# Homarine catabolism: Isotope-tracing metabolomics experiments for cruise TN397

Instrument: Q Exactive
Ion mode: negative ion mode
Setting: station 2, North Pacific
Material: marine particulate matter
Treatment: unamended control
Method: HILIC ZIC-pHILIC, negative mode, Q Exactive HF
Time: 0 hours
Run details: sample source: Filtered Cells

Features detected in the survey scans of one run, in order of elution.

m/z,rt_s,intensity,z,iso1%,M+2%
63.9913,5,8.4e4,-,-,-
84.0079,5,5.4e5,-,-,-
110.0236,5,5.3e5,-,-,-
139.0503,5,5.3e5,-,-,-
150.0300,5,5.1e5,-,-,-
149.0460,5,5.1e5,-,-,-
127.0503,5,5.1e5,-,-,-
120.0193,5,5.0e5,-,-,-
84.0192,5,5.0e5,-,-,-
140.0456,5,4.9e5,-,-,-
175.0619,5,4.9e5,-,-,-
100.0393,5,4.7e5,-,-,-
88.0029,5,4.5e5,-,-,-
112.9982,5,4.3e5,-,-,-
128.0343,5,4.3e5,-,-,-
162.0665,5,4.1e5,-,-,-
67.0289,5,4.0e5,-,-,-
98.0348,5,4.0e5,-,-,-
87.0188,5,3.9e5,-,-,-
97.0032,5,3.9e5,-,-,-
166.0614,5,3.9e5,-,-,-
161.0461,5,3.8e5,-,-,-
141.0296,5,3.8e5,-,-,-
160.0508,5,3.8e5,-,-,-
116.0243,5,3.7e5,-,-,-
112.0029,5,3.7e5,-,-,-
133.0398,5,3.7e5,-,-,-
135.0190,5,3.7e5,-,-,-
85.0395,5,3.6e5,-,-,-
126.0298,5,3.5e5,-,-,-
146.0351,5,3.5e5,-,-,-
101.0233,5,3.5e5,-,-,-
112.0393,5,3.5e5,-,-,-
129.0296,5,3.4e5,-,-,-
101.0345,5,3.3e5,-,-,-
178.0615,5,3.3e5,-,-,-
89.0133,5,3.0e5,-,-,-
115.0138,5,3.0e5,-,-,-
102.0185,5,2.9e5,-,-,-
135.0302,5,2.9e5,-,-,-
189.0776,5,2.7e5,-,-,-
116.0342,5,2.7e5,-,-,-
154.0614,5,2.7e5,-,-,-
191.0569,5,2.6e5,-,-,-
153.0297,5,2.6e5,-,-,-
151.0504,5,2.5e5,-,-,-
187.0619,5,2.5e5,-,-,-
126.0186,5,2.5e5,-,-,-
104.0243,5,2.4e5,-,-,-
135.0554,5,2.3e5,-,-,-
179.0568,5,2.3e5,-,-,-
173.0461,5,2.3e5,-,-,-
137.0458,5,2.3e5,-,-,-
147.0303,5,2.1e5,-,-,-
96.0192,5,2.1e5,-,-,-
193.0726,5,2.0e5,-,-,-
115.0502,5,1.9e5,-,-,-
79.0290,5,1.9e5,-,-,-
94.0399,5,1.9e5,-,-,-
89.0232,5,1.7e5,-,-,-
165.0409,5,1.7e5,-,-,-
123.0302,5,1.5e5,-,-,-
158.0352,5,1.4e5,-,-,-
103.0025,5,1.4e5,-,-,-
112.0505,5,1.4e5,-,-,-
112.0142,5,1.3e5,-,-,-
124.0394,5,1.2e5,-,-,-
115.0026,5,1.2e5,-,-,-
159.0305,5,1.2e5,-,-,-
88.9869,5,1.2e5,-,-,-
201.0776,5,9.7e4,-,-,-
176.0572,5,9.6e4,-,-,-
180.0773,5,9.3e4,-,-,-
99.9246,5,8.8e4,-,-,-
141.0660,5,8.4e4,-,-,-
140.0344,5,8.4e4,-,-,-
129.0183,5,7.5e4,-,-,-
147.0555,5,7.3e4,-,-,-
117.0197,6,1.7e5,-,-,-
103.0138,6,1.0e5,-,-,-
128.0091,6,1.0e5,-,-,-
100.9845,6,7.0e4,-,-,-
117.0180,8,2.0e5,-,-,-
218.1046,8,5.4e4,-,-,-
91.0209,9,3.8e5,-,-,-
124.0872,9,4.6e4,-,-,-
300.9793,10,8.5e4,-,-,-
230.1048,10,6.4e4,-,-,-
91.0389,10,6.2e4,-,-,-
122.0542,10,5.7e4,-,-,-
199.1698,10,4.7e4,-,-,-
176.0823,10,4.6e4,-,-,-
134.0588,12,9.7e4,-,-,-
139.9371,12,5.9e4,-,-,-
61.0430,12,5.0e4,-,-,-
246.0570,12,4.6e4,-,-,-
221.1543,12,4.3e4,-,-,-
114.9351,13,6.9e4,-,-,-
103.0290,13,5.3e4,-,-,-
137.0710,15,6.4e4,-,-,-
241.0844,15,5.3e4,-,-,-
200.0572,15,4.6e4,-,-,-
238.1275,16,7.1e4,-,-,-
147.0555,17,5.7e4,-,-,-
178.0614,17,5.4e4,-,-,-
61.0270,19,1.0e5,-,-,-
336.3276,19,6.4e4,-,-,-
132.0192,19,6.2e4,-,-,-
239.1054,20,8.5e4,-,-,-
228.0696,20,6.8e4,-,-,-
105.9823,20,5.9e4,-,-,-
193.0726,20,5.4e4,-,-,-
223.0733,20,5.0e4,-,-,-
170.0465,20,4.9e4,-,-,-
169.0512,21,6.4e4,-,-,-
106.0970,21,5.3e4,-,-,-
212.2360,21,5.3e4,-,-,-
108.0385,22,1.3e5,-,-,-
213.0890,22,1.2e5,-,-,-
61.9981,23,1.2e5,-,-,-
211.9117,24,9.5e4,-,-,-
248.7662,24,7.3e4,-,-,-
99.0552,24,6.1e4,-,-,-
61.0174,26,5.2e5,-,-,-
249.9701,26,2.0e5,-,-,-
114.9351,26,9.4e4,-,-,-
199.0733,26,8.4e4,-,-,-
203.0932,26,7.8e4,-,-,-
123.0077,26,6.7e4,-,-,-
96.0443,26,6.6e4,-,-,-
159.0303,26,6.2e4,-,-,-
237.0892,26,5.9e4,-,-,-
249.1779,26,5.6e4,-,-,-
128.0092,26,4.8e4,-,-,-
158.0351,27,5.8e4,-,-,-
115.0139,27,4.5e4,-,-,-
61.1154,28,2.3e5,-,-,-
61.0269,29,1.0e5,-,-,-
61.0041,29,9.2e4,-,-,-
227.0579,29,7.2e4,-,-,-
82.0480,29,4.5e4,-,-,-
124.0404,29,4.3e4,-,-,-
176.0934,30,6.4e4,-,-,-
134.0544,30,4.3e4,-,-,-
121.0590,31,8.2e4,-,-,-
293.1762,31,8.2e4,-,-,-
473.2830,31,5.3e4,-,-,-
108.0446,31,5.1e4,-,-,-
243.0998,31,5.1e4,-,-,-
147.0555,31,4.6e4,-,-,-
239.1128,31,4.3e4,-,-,-
83.0433,32,6.8e4,-,-,-
255.1000,32,4.4e4,-,-,-
129.0296,33,5.4e4,-,-,-
228.0696,33,4.5e4,-,-,-
137.0710,34,6.0e4,-,-,-
164.0651,35,4.9e4,-,-,-
135.0383,35,5.2e4,-,-,-
215.0094,36,6.8e4,-,-,-
103.0290,36,6.2e4,-,-,-
170.9961,37,6.6e4,-,-,-
149.0541,37,4.6e4,-,-,-
123.0302,37,4.6e4,-,-,-
109.9409,38,7.4e4,-,-,-
243.0997,39,5.8e4,-,-,-
61.0091,40,5.9e4,-,-,-
66.0085,42,5.3e5,-,-,-
76.9868,42,3.9e5,-,-,-
138.0663,42,3.2e5,-,-,-
117.0194,42,1.2e5,-,-,-
196.0625,42,8.5e4,-,-,-
94.0035,42,8.0e4,-,-,-
178.0615,42,7.6e4,-,-,-
134.0462,42,7.5e4,-,-,-
66.0166,42,7.4e4,-,-,-
132.0194,42,7.3e4,-,-,-
96.0444,42,7.3e4,-,-,-
178.0727,42,6.7e4,-,-,-
110.0712,42,6.7e4,-,-,-
193.0727,42,6.6e4,-,-,-
179.0568,42,6.4e4,-,-,-
157.0113,42,6.3e4,-,-,-
154.0613,42,6.3e4,-,-,-
205.0729,42,6.0e4,-,-,-
126.0299,42,6.0e4,-,-,-
230.1048,42,5.9e4,-,-,-
242.1044,42,5.2e4,-,-,-
119.0478,43,6.6e4,-,-,-
179.0932,43,5.7e4,-,-,-
61.0268,44,8.4e4,-,-,-
134.0350,46,4.4e5,-,-,-
225.0890,46,1.5e5,-,-,-
183.0670,46,1.2e5,-,-,-
213.0891,46,1.1e5,-,-,-
117.0194,46,9.2e4,-,-,-
227.1047,46,5.9e4,-,-,-
191.0569,46,5.7e4,-,-,-
151.0504,46,5.5e4,-,-,-
160.0702,46,4.7e4,-,-,-
311.1690,47,4.9e4,-,-,-
228.0695,47,4.5e4,-,-,-
222.9697,48,5.0e4,-,-,-
203.0933,51,7.6e4,-,-,-
139.0616,51,6.4e4,-,-,-
176.0933,51,5.7e4,-,-,-
200.0573,51,5.4e4,-,-,-
218.1045,51,5.0e4,-,-,-
124.0587,51,4.4e4,-,-,-
115.0057,52,5.4e4,-,-,-
221.1544,52,5.3e4,-,-,-
105.9823,52,5.1e4,-,-,-
61.0368,53,7.8e4,-,-,-
147.0555,53,5.7e4,-,-,-
239.1398,54,8.3e4,-,-,-
199.1699,57,5.7e4,-,-,-
124.0874,59,5.0e4,-,-,-
82.0480,59,5.0e4,-,-,-
239.1128,59,4.8e4,-,-,-
214.0796,60,1.4e5,-,-,-
214.0804,60,1.4e5,-,-,-
211.9119,60,8.4e4,-,-,-
248.7663,60,7.9e4,-,-,-
210.0591,61,2.7e5,-,-,-
68.0242,61,1.1e5,-,-,-
157.0113,61,7.1e4,-,-,-
249.1776,61,6.2e4,-,-,-
96.0192,61,5.1e4,-,-,-
300.9791,61,4.9e4,-,-,-
128.0091,61,4.7e4,-,-,-
134.0543,62,4.4e4,-,-,-
91.0209,63,2.8e5,-,-,-
213.0890,63,1.1e5,-,-,-
93.0195,63,1.0e5,-,-,-
117.0194,63,9.3e4,-,-,-
196.0623,63,7.1e4,-,-,-
215.0093,63,4.9e4,-,-,-
119.0478,65,6.0e4,-,-,-
61.0045,65,8.3e4,-,-,-
115.0026,65,6.6e4,-,-,-
116.9333,65,4.9e4,-,-,-
61.0012,66,3.4e5,-,-,-
61.0275,66,6.7e4,-,-,-
115.0138,66,6.6e4,-,-,-
117.0910,68,8.2e4,-,-,-
228.0696,70,7.9e4,-,-,-
336.3275,71,8.6e4,-,-,-
204.0885,72,1.2e5,-,-,-
116.0342,72,6.0e4,-,-,-
76.0028,74,1.4e5,-,-,-
196.0624,74,9.3e4,-,-,-
99.0188,75,4.1e5,-,-,-
365.0607,75,1.0e5,-,-,-
211.0734,75,9.8e4,-,-,-
61.0430,75,7.0e4,-,-,-
61.0367,75,6.4e4,-,-,-
69.0082,75,5.5e5,-,-,-
65.9973,75,5.1e5,-,-,-
135.0666,75,4.9e5,-,-,-
175.0618,75,4.6e5,-,-,-
108.0192,75,4.5e5,-,-,-
125.0347,75,3.4e5,-,-,-
94.0035,75,3.3e5,-,-,-
148.0619,75,2.8e5,-,-,-
112.0505,75,2.6e5,-,-,-
152.0457,75,2.5e5,-,-,-
160.0620,75,2.5e5,-,-,-
94.0399,75,2.5e5,-,-,-
184.0623,75,2.4e5,-,-,-
138.0299,75,2.3e5,-,-,-
140.0456,75,2.2e5,-,-,-
202.0730,75,2.2e5,-,-,-
301.0481,75,2.1e5,-,-,-
160.0508,75,2.1e5,-,-,-
135.0302,75,1.9e5,-,-,-
127.0502,75,1.9e5,-,-,-
188.0572,75,1.9e5,-,-,-
351.0453,75,1.8e5,-,-,-
151.0616,75,1.8e5,-,-,-
96.0079,75,1.7e5,-,-,-
137.0459,75,1.7e5,-,-,-
188.0934,75,1.6e5,-,-,-
123.0189,75,1.6e5,-,-,-
117.0196,75,1.6e5,-,-,-
93.0447,75,1.6e5,-,-,-
114.0186,75,1.5e5,-,-,-
125.0710,75,1.5e5,-,-,-
193.0727,75,1.5e5,-,-,-
150.0299,75,1.5e5,-,-,-
80.0242,75,1.4e5,-,-,-
139.0503,75,1.4e5,-,-,-
146.0544,75,1.4e5,-,-,-
112.0393,75,1.3e5,-,-,-
154.0612,75,1.2e5,-,-,-
147.0304,75,1.2e5,-,-,-
179.0567,75,1.2e5,-,-,-
99.0553,75,1.1e5,-,-,-
201.0889,75,1.1e5,-,-,-
187.0731,75,1.1e5,-,-,-
126.0297,75,1.1e5,-,-,-
315.0641,75,1.1e5,-,-,-
132.0193,75,1.1e5,-,-,-
176.0571,75,1.0e5,-,-,-
126.0662,75,1.0e5,-,-,-
176.0822,75,1.0e5,-,-,-
218.1044,75,9.7e4,-,-,-
159.0304,75,9.2e4,-,-,-
110.0712,75,9.0e4,-,-,-
227.1047,75,9.0e4,-,-,-
152.0820,75,8.7e4,-,-,-
191.0569,75,8.3e4,-,-,-
85.0031,75,8.0e4,-,-,-
205.0727,75,7.5e4,-,-,-
230.1047,75,7.3e4,-,-,-
200.0571,75,6.6e4,-,-,-
170.0465,75,6.5e4,-,-,-
182.0466,75,6.2e4,-,-,-
164.0652,75,5.9e4,-,-,-
147.0555,75,5.7e4,-,-,-
119.0478,75,5.6e4,-,-,-
239.1130,75,4.9e4,-,-,-
129.0296,75,4.7e4,-,-,-
287.0326,76,1.3e5,-,-,-
331.0587,76,7.7e4,-,-,-
293.1761,77,4.8e5,1,16,-
309.1709,77,1.5e5,-,-,-
168.9886,77,9.7e4,-,-,-
300.9794,77,7.0e4,-,-,-
237.0354,78,2.1e5,-,-,-
199.1700,79,1.9e5,-,-,-
273.0028,79,1.2e5,-,-,-
61.0270,79,1.0e5,-,-,-
227.2015,79,8.9e4,-,-,-
241.1444,79,7.0e4,-,-,-
238.1276,79,5.1e4,-,-,-
179.0707,80,1.5e5,-,-,-
401.0876,81,1.3e5,-,-,-
248.7658,81,8.3e4,-,-,-
187.1334,81,7.1e4,-,-,-
211.9120,81,6.4e4,-,-,-
203.0132,81,6.2e4,-,-,-
212.2359,81,5.6e4,-,-,-
106.0969,81,4.8e4,-,-,-
119.0103,81,4.5e4,-,-,-
61.0010,82,4.8e5,-,-,-
171.1383,82,3.4e5,-,-,-
162.9816,82,2.1e5,-,-,-
117.0193,82,9.1e4,-,-,-
336.3276,82,8.7e4,-,-,-
185.1540,82,6.3e4,-,-,-
377.2335,82,5.9e4,-,-,-
174.0666,83,8.9e4,-,-,-
118.9914,83,6.9e4,-,-,-
158.0545,83,5.1e4,-,-,-
265.1081,83,4.9e4,-,-,-
173.1176,84,2.3e5,-,-,-
249.1776,84,7.4e4,-,-,-
214.0804,85,1.1e5,-,-,-
288.9976,85,1.1e5,-,-,-
221.0817,85,5.9e4,-,-,-
137.0539,85,5.2e4,-,-,-
218.1045,85,5.1e4,-,-,-
82.0480,85,5.0e4,-,-,-
129.0295,85,4.7e4,-,-,-
83.0432,86,7.5e4,-,-,-
173.0049,86,6.9e4,-,-,-
211.1335,86,4.8e4,-,-,-
199.0973,86,9.4e4,-,-,-
61.0270,86,9.4e4,-,-,-
124.0587,86,4.6e4,-,-,-
143.1068,87,5.3e5,1,9,-
193.0500,87,5.0e4,-,-,-
271.0857,87,4.5e4,-,-,-
148.0702,87,4.5e4,-,-,-
225.0072,88,3.5e5,-,-,-
319.1399,88,2.3e5,-,-,-
208.9897,88,1.3e5,-,-,-
159.1018,88,1.3e5,-,-,-
237.0893,88,7.4e4,-,-,-
143.0705,88,7.3e4,-,-,-
119.0478,88,7.1e4,-,-,-
176.0571,88,5.8e4,-,-,-
187.0980,88,5.5e4,-,-,-
323.1862,88,5.1e4,-,-,-
191.0568,88,5.1e4,-,-,-
227.1049,88,4.5e4,-,-,-
183.1020,89,3.3e5,-,-,-
173.0224,89,1.4e5,-,-,-
139.1119,89,1.1e5,-,-,-
277.1560,89,6.0e4,-,-,-
505.1933,89,5.5e4,-,-,-
117.0188,89,5.3e4,-,-,-
149.0541,89,5.1e4,-,-,-
179.0343,90,2.5e5,-,-,-
61.0041,90,6.6e4,-,-,-
239.0923,90,5.7e4,-,-,-
185.1178,90,5.3e4,-,-,-
311.1863,90,4.9e4,-,-,-
243.1715,91,1.5e5,-,-,-
272.2598,91,9.1e4,-,-,-
435.1871,91,4.4e4,-,-,-
